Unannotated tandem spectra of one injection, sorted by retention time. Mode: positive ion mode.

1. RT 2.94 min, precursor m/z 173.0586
76.8961 59
84.9310 162
87.9811 56
115.9333 70
125.9605 47
127.0526 61
130.0533 57
130.9415 56
131.9793 999
132.9817 64
133.9033 45
143.0114 54
148.9893 68
149.9930 412
150.9926 64
151.9132 45
161.9880 61
173.0568 224

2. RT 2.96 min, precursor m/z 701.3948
90.9457 100
212.0840 130
241.0219 123
313.1300 123
317.8284 95
368.8713 74
370.8243 79
380.8292 74
387.1992 112
393.7387 82
393.9602 74
419.9586 82
481.2313 84
534.7346 102
554.9154 84
569.8785 69
575.7383 89
588.8903 102
598.7585 69
598.8374 118
610.7732 69
622.0230 97
640.3130 118
644.0083 999
645.0087 148
652.1986 87
655.3249 74
701.3903 235

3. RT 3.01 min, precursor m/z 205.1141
84.9288 35
101.9595 39
111.9448 42
160.8800 55
163.0957 57
164.9940 59
168.8453 52
172.0469 88
178.0998 455
179.1027 46
180.0522 45
180.9404 45
183.0043 28
195.0027 31
205.1133 999

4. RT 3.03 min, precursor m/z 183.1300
84.9304 182
88.9024 35
97.9391 292
101.9225 157
113.9410 126
123.0573 80
128.9166 86
132.9345 73
138.9811 86
140.9382 71
141.9344 999
142.9512 69
143.9346 91
151.0269 69
156.1204 208
159.0399 82
159.9468 75
160.9396 86
161.0800 155
166.9615 62
169.0433 86
171.9981 69
183.1296 155

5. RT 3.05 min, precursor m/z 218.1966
76.9676 173
84.9257 129
106.0594 151
112.9648 129
130.9746 302
132.9065 129
147.0546 102
148.9917 155
158.0066 129
167.9236 138
176.9370 142
194.0142 218
194.9890 111
199.0952 142
200.0780 155
212.0221 151
214.9730 111
215.1575 191
218.1962 999

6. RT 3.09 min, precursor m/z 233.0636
95.0589 113
99.9580 106
137.9149 66
138.9825 81
140.8935 103
143.0120 103
148.9620 119
152.9227 125
158.9060 119
158.9751 88
170.9434 100
172.0802 97
180.2247 50
188.8427 66
191.9322 103
191.9541 103
198.8919 72
211.0042 53
214.8988 207
230.0092 103
233.0641 999

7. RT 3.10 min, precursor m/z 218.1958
78.9652 115
80.9189 79
110.9825 135
125.9622 129
130.9783 79
131.9774 107
133.9447 79
136.9075 87
138.0772 98
144.9975 70
148.9843 110
176.9163 96
176.9863 225
197.2266 70
200.1858 70
200.9115 163
208.8744 124
218.1954 999

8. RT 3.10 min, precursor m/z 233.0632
84.9286 190
130.9626 88
132.8707 32
140.0089 64
156.9917 48
171.9102 60
174.0874 72
190.8859 78
192.9164 64
193.9543 74
200.9891 66
210.9962 172
211.7931 78
211.9502 70
221.1920 72
228.9446 72
233.0628 999

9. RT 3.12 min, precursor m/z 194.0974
80.9149 53
83.9849 100
107.9466 118
116.9395 83
130.9768 73
135.0174 304
152.9386 93
153.9253 100
167.9201 65
169.9386 65
192.1015 125
194.0990 999

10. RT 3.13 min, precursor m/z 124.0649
80.9683 87
83.0305 87
84.9326 208
97.9045 57
99.9186 265
105.0436 81
105.9783 93
105.9972 78
113.9363 126
114.9386 117
116.9467 96
124.0611 999

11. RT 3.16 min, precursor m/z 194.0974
84.9303 122
99.9563 82
107.9341 56
110.0443 69
110.9227 80
117.9684 40
124.9378 76
130.9795 71
133.9452 78
135.0180 287
137.0333 76
137.1088 58
141.9514 78
149.9176 116
170.8747 76
170.9565 93
183.0134 69
184.0176 78
194.0984 999

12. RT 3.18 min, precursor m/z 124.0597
82.9106 132
84.9271 105
113.9439 207
116.9363 102
124.0622 999

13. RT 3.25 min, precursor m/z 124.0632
81.9914 56
84.9296 139
102.9836 58
107.0361 46
113.9360 125
117.9334 67
124.0622 999

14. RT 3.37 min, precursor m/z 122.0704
79.9720 97
81.9052 54
84.9286 106
92.0020 99
98.9098 64
99.9205 68
103.9799 78
106.9911 109
113.9376 111
122.0725 999

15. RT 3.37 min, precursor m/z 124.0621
79.0252 49
84.9305 64
85.9153 52
90.9189 60
112.0023 50
113.9391 42
117.9370 64
124.0614 999

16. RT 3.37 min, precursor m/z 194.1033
84.9305 78
92.9197 72
98.9566 70
99.9592 54
109.9818 84
121.0767 36
123.0155 78
125.9413 64
130.9842 107
135.0214 121
138.9025 44
147.9491 52
152.9755 62
159.9185 40
170.9558 60
174.0405 84
176.9082 64
183.0538 74
194.1007 999

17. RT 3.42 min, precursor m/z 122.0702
81.9049 55
84.9283 55
87.9920 61
90.9201 68
95.9226 68
97.9035 36
103.9824 50
106.9910 150
113.9372 301
115.9153 47
118.9675 57
122.0710 999

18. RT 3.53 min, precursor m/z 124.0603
90.9178 29
99.9169 82
109.9202 53
113.9380 103
115.9368 40
124.0615 999

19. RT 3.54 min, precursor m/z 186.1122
84.9251 112
97.0176 102
97.9624 115
99.0379 109
100.9034 115
101.9201 53
107.0245 84
114.9502 112
123.0513 105
127.0675 313
128.9104 84
129.9412 93
139.9794 84
143.9373 102
143.9731 102
144.9923 121
145.0808 326
145.9063 208
156.9549 65
159.9526 143
163.0956 999
163.9185 279
164.0993 199
168.9346 177
181.9270 102

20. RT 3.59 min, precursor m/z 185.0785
74.9951 97
101.9236 342
107.0254 104
121.0465 99
123.9289 87
127.0500 154
127.0672 350
129.9482 84
132.8797 97
140.9368 94
141.9317 149
142.9343 114
142.9554 121
143.9752 382
145.0874 374
146.0855 97
152.0162 92
153.0245 94
158.9057 89
158.9731 99
161.9871 89
162.9803 102
163.0939 999
163.1608 87
167.0464 107
172.9716 92
175.0238 102
181.1171 114

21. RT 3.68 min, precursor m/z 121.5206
79.9519 874
103.9782 428
106.8718 375
111.9437 482
113.9371 999

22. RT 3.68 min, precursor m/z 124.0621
85.9159 25
97.0724 54
98.9127 37
99.9236 51
106.9779 36
113.0098 61
114.9397 45
124.0619 999

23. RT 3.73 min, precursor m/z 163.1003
95.8812 198
98.9552 101
100.9875 142
102.0283 89
110.0086 109
110.9652 133
114.9253 133
116.9441 93
117.9318 125
119.0005 150
128.0262 522
129.9547 226
137.0312 158
138.9972 170
139.0432 154
139.9576 142
140.0065 154
140.0352 146
140.9744 125
142.9580 121
143.9809 198
144.9653 129
145.0535 158
151.0438 999
158.9478 142
160.0491 162

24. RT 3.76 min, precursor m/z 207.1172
84.9253 199
90.9323 57
97.0714 55
114.8899 70
115.9302 55
121.8993 57
125.9612 341
130.9760 249
138.9581 81
148.0630 46
148.9911 107
150.0511 70
166.0325 83
166.9585 227
167.0178 48
167.0875 98
176.9903 109
178.9826 77
184.0714 96
184.1043 81
184.9347 74
184.9949 77
189.9284 87
192.0160 57
207.1169 999

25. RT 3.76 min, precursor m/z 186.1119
74.9937 295
89.0111 136
97.0165 95
99.0337 93
105.9020 105
106.0093 93
109.0421 88
117.0122 97
121.0719 76
127.0676 247
129.0658 76
129.9277 76
143.9745 166
144.9669 202
145.0821 999
145.1102 119
146.0855 162
161.9864 162
163.0922 873
163.9216 107
163.9817 83
164.0954 247
165.0505 86
167.1225 78
169.9675 81
171.0643 105
181.1057 371
186.1127 240

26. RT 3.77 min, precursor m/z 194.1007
99.9579 34
109.9703 47
120.0063 96
130.0149 100
130.9782 159
132.9711 87
134.0220 89
135.0202 455
135.0904 74
137.0047 79
149.8924 53
152.9284 81
153.9313 83
160.9597 123
170.9494 66
177.0443 62
180.9325 77
183.8949 42
186.0188 51
187.9133 96
188.0013 72
194.1014 999

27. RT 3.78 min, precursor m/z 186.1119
74.9925 66
76.9734 62
84.9285 78
89.0108 41
93.0070 35
99.0323 41
99.9413 36
101.0154 84
101.9558 37
124.0812 49
127.0687 383
138.0257 53
144.9698 42
145.0818 626
145.9083 53
146.0848 85
146.9770 57
157.9877 39
160.9986 46
162.8941 35
163.0935 999
163.9142 50
164.0944 67
165.0242 37
179.9408 52
181.1057 91
181.9337 121
186.1125 394

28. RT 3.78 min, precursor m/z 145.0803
84.9307 180
85.9341 91
86.9974 55
93.0073 80
101.0432 108
103.9818 396
121.9447 75
121.9939 999
131.9338 77
133.9939 116
142.0128 108
145.0816 80

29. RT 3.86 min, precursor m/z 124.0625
83.0293 32
84.9299 128
97.9009 48
97.9617 46
99.9193 38
113.9356 68
124.0615 999

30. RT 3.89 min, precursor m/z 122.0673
80.9103 42
81.0421 50
83.0308 47
97.9023 34
99.9203 189
103.9802 69
109.9068 89
113.9391 172
114.9810 53
115.9179 52
122.0706 999

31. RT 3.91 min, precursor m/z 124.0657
81.9042 43
83.0300 101
84.9285 70
100.9191 45
112.9237 48
113.9404 55
124.0633 999

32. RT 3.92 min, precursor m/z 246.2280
84.9301 22
88.0447 116
124.0433 28
124.0642 188
140.9963 23
142.9437 28
143.0432 29
150.9879 27
156.8671 16
169.0057 34
180.9044 19
196.8999 18
196.9789 30
204.9849 23
211.9316 20
213.9363 36
217.9115 25
222.9054 18
224.9856 32
225.2425 20
226.0032 69
227.1133 25
228.1368 27
228.2162 75
230.2281 40
230.9538 27
240.8947 34
246.2280 999

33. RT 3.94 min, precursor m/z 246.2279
88.0444 14
96.0620 15
99.0148 17
106.0586 57
123.0527 20
123.9241 13
124.0630 134
129.9371 17
136.0235 19
143.9247 16
146.1932 17
148.1007 14
157.0405 12
164.1320 27
164.9422 12
169.0035 16
174.1119 14
176.9852 19
178.8625 18
186.0268 21
208.9078 27
214.9152 18
223.0219 27
226.9048 14
227.1666 117
228.1701 13
228.2221 40
246.2300 999

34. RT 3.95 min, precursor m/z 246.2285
83.0333 16
88.0466 30
96.0582 20
96.9681 14
102.0637 74
104.0429 18
108.0625 17
109.0702 18
114.9272 18
124.0616 120
128.9902 17
131.0632 13
138.9574 17
148.0686 21
149.9535 22
153.0057 17
165.0952 15
178.9746 14
180.8981 18
181.1608 16
187.0126 12
215.0882 21
226.1667 24
227.1676 146
228.1825 14
228.2155 108
237.9767 14
246.2282 999

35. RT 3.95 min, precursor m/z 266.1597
90.9492 55
134.9154 31
136.8988 40
169.9080 37
170.8854 34
176.9848 44
177.1087 30
180.8683 42
184.9299 45
186.8041 42
191.0854 36
194.9316 52
206.9481 28
215.9080 47
220.8360 21
222.0097 43
229.9200 37
236.9529 34
240.9463 29
243.9638 30
247.8760 36
253.9274 28
257.0546 45
266.1586 999

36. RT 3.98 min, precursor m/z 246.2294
84.9301 14
88.0477 46
109.0771 14
110.0786 17
117.9651 16
124.0628 124
144.9053 14
150.9890 15
157.1425 13
163.0495 29
165.9106 17
175.9482 17
184.9285 12
187.0764 16
188.9450 12
195.8987 14
199.0919 12
200.9718 12
206.9988 18
221.9145 18
222.8840 20
227.1334 19
228.2181 58
229.0737 13
237.8805 17
238.8263 14
242.9157 15
246.2290 999

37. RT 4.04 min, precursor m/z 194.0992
99.9575 105
111.0178 57
112.9816 94
121.0387 91
135.0210 468
136.0216 150
136.9953 80
148.9910 55
153.9431 59
154.9493 82
170.9545 75
179.1006 103
192.0420 110
194.1003 999

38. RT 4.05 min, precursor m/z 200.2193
76.8941 195
84.9292 102
97.9607 114
112.9301 111
112.9936 56
125.9357 124
138.9417 105
139.0526 99
139.9989 105
141.0024 152
143.0444 96
143.9723 96
149.0390 148
157.9662 133
157.9908 105
158.9395 167
159.9438 90
160.9907 121
166.0336 68
176.9579 121
177.1093 108
196.9887 102
200.2216 999

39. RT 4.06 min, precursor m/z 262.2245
131.0099 107
142.9063 94
145.0719 107
165.9982 107
168.9537 71
169.9241 78
173.9069 97
174.9815 116
176.9477 136
178.9130 136
188.9181 139
189.0722 87
192.0359 97
192.9248 107
205.0416 126
213.0134 94
214.1978 236
217.0981 155
219.9090 91
220.8701 107
225.0180 55
225.0994 68
227.0225 81
231.9152 255
240.8964 81
262.2246 999

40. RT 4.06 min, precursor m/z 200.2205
96.9304 46
99.9504 75
113.9587 56
117.9295 179
119.9162 83
125.0345 50
137.9495 97
140.9420 161
155.0349 81
156.9605 64
158.9425 133
160.9850 64
168.9445 48
174.0128 79
176.9604 141
181.9672 141
182.9248 83
182.9435 83
187.9584 79
200.2173 999

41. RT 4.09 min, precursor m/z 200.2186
79.0244 59
80.9066 49
80.9368 27
111.0896 75
113.9382 25
116.1155 52
118.9094 52
120.9280 41
140.9374 149
153.9372 56
156.9607 46
158.9403 60
164.9476 73
181.9680 49
182.9397 67
200.2211 999

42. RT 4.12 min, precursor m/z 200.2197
104.9305 87
109.0741 65
117.1223 52
150.8734 89
155.9478 65
156.8687 74
156.9915 70
158.9431 109
160.9597 74
160.9915 52
170.9048 85
171.9496 67
176.9499 72
181.9671 157
182.0838 96
182.9481 81
193.9540 63
197.0276 63
200.2207 999

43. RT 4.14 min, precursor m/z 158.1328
76.8960 51
90.9460 27
115.9304 97
116.9275 37
116.9528 54
117.9063 56
117.9287 29
124.9476 50
128.9265 190
133.9435 32
135.0001 133
135.9195 75
142.9564 48
143.0195 43
143.9813 50
146.9412 37
158.1311 999

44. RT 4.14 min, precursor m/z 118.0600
76.0099 133
76.8949 136
90.8719 59
108.8859 38
118.0597 999

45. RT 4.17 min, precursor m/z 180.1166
84.9283 150
94.9795 80
116.9077 72
121.0082 76
123.0199 50
134.9698 90
135.0200 80
135.0610 148
136.0063 84
138.9454 82
139.0350 90
140.9406 42
150.8708 72
150.9306 44
152.9841 46
175.0149 74
180.1175 999

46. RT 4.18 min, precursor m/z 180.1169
74.9768 60
82.9536 63
84.9299 78
104.9736 65
123.0590 69
130.9763 56
134.9719 51
137.9406 46
140.9693 58
144.9618 68
146.0632 69
148.0347 91
156.9536 43
158.9562 58
159.0042 107
160.9859 78
165.0458 38
166.0282 31
170.9408 61
173.0089 61
176.9592 40
180.1162 999

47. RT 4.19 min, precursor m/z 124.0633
81.9040 54
83.0295 98
113.9367 112
121.9916 65
124.0626 999

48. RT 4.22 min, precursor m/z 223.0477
83.9837 118
101.0408 103
115.0092 116
116.9923 74
123.0843 87
141.9420 105
142.8983 92
142.9497 213
149.0095 105
152.8459 103
163.0826 74
164.0838 82
176.9624 147
178.8749 100
180.9264 95
181.9560 124
182.8143 89
182.9613 74
184.0525 97
190.9809 258
192.9817 76
199.1357 79
199.9767 126
200.9394 95
201.9302 87
207.0155 999
208.0206 74
223.0464 615

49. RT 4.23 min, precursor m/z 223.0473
84.9296 42
91.0272 33
118.9756 65
130.9781 131
137.0307 64
140.9373 46
141.9358 39
142.8979 37
156.9948 88
157.9312 49
164.0074 56
167.0029 66
175.9980 46
178.8686 50
184.9221 42
188.9351 118
189.0052 40
190.9835 279
191.8824 53
192.9895 48
199.9720 52
201.9684 53
202.1270 61
207.0135 607
208.0164 166
208.9964 215
217.9470 52
223.0469 999

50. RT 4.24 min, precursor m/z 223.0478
76.8962 151
109.0354 74
115.0085 58
116.9654 60
134.9161 80
164.9268 72
165.0687 64
175.9612 78
179.0226 80
180.9223 96
182.9419 72
182.9649 66
183.9124 64
188.9498 109
189.0110 66
189.9938 96
190.9821 356
191.9821 121
198.9428 60
202.0239 84
207.0146 689
207.9120 70
208.0177 60
208.9962 131
209.9880 82
210.9884 68
218.0199 70
223.0486 999

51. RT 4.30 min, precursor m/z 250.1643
83.0577 39
99.9568 71
142.9079 77
143.9753 83
147.0910 69
148.8750 41
162.8949 75
168.9142 55
168.9655 67
183.0643 79
187.9782 65
197.0378 77
199.0059 112
207.9783 79
209.0658 92
222.9032 98
222.9968 63
227.9689 75
235.0296 33
236.0281 87
236.9391 81
238.9676 69
239.0447 63
250.1647 999

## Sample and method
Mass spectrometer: maXis
Sample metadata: run type: blank
Dataset: 20200205 FecalKit LCMS Evaluation
